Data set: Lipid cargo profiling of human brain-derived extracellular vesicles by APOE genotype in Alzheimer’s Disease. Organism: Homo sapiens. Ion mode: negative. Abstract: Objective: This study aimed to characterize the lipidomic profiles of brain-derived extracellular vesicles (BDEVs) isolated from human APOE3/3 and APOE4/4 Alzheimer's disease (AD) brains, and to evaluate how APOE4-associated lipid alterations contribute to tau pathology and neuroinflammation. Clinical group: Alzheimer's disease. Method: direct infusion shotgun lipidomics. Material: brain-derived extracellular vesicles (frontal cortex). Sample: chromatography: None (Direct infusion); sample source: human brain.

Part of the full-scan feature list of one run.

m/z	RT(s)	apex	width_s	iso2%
693.446	207	8.5e4	4	-
968.946	210	8.0e4	57	-
736.989	210	1.1e5	44	-
590.952	211	9.6e4	13	-
854.936	211	8.2e4	13	-
908.926	211	1.1e5	12	-
826.560	211	9.7e4	28	-
812.509	212	8.9e4	21	-
881.502	212	8.5e4	22	-
765.528	212	8.7e4	24	-
729.528	212	8.0e4	25	-
918.671	213	1.9e5	4	-
975.924	213	1.1e5	11	-
795.598	213	8.8e4	7	-
763.526	213	8.6e4	4	-
603.477	213	8.1e4	30	-
918.544	213	8.1e4	21	-
854.521	214	8.8e4	37	-
558.956	216	8.2e4	3	-
776.524	217	9.0e4	27	-
793.559	218	8.3e4	10	-
870.551	219	8.8e4	18	-
727.529	220	8.3e4	23	-
711.981	220	9.7e4	3	-
954.844	220	9.4e4	13	-
763.527	220	8.5e4	7	-
795.598	221	1.1e5	7	-
768.958	221	9.2e4	22	-
603.477	221	8.8e4	7	-
660.555	221	8.3e4	21	-
723.480	223	1.8e5	8	-
564.295	223	9.3e4	15	-
870.515	223	9.0e4	17	-
554.955	225	9.5e4	44	-
584.952	225	8.7e4	3	-
860.538	226	8.2e4	27	-
859.935	227	9.1e4	15	-
741.505	227	8.0e4	10	-
729.545	228	1.0e5	7	-
715.005	229	9.3e4	7	-
828.578	229	8.6e4	14	-
626.952	229	1.5e5	10	-
776.524	231	9.4e4	13	-
870.551	231	8.6e4	5	-
802.541	232	9.0e4	6	-
797.534	232	8.9e4	9	-
558.956	232	8.8e4	5	-
699.479	236	8.6e4	3	-
991.920	236	8.4e4	6	-
870.551	236	8.2e4	3	-
575.948	236	8.2e4	3	-
788.584	236	8.0e4	7	-
859.935	239	1.1e5	4	-
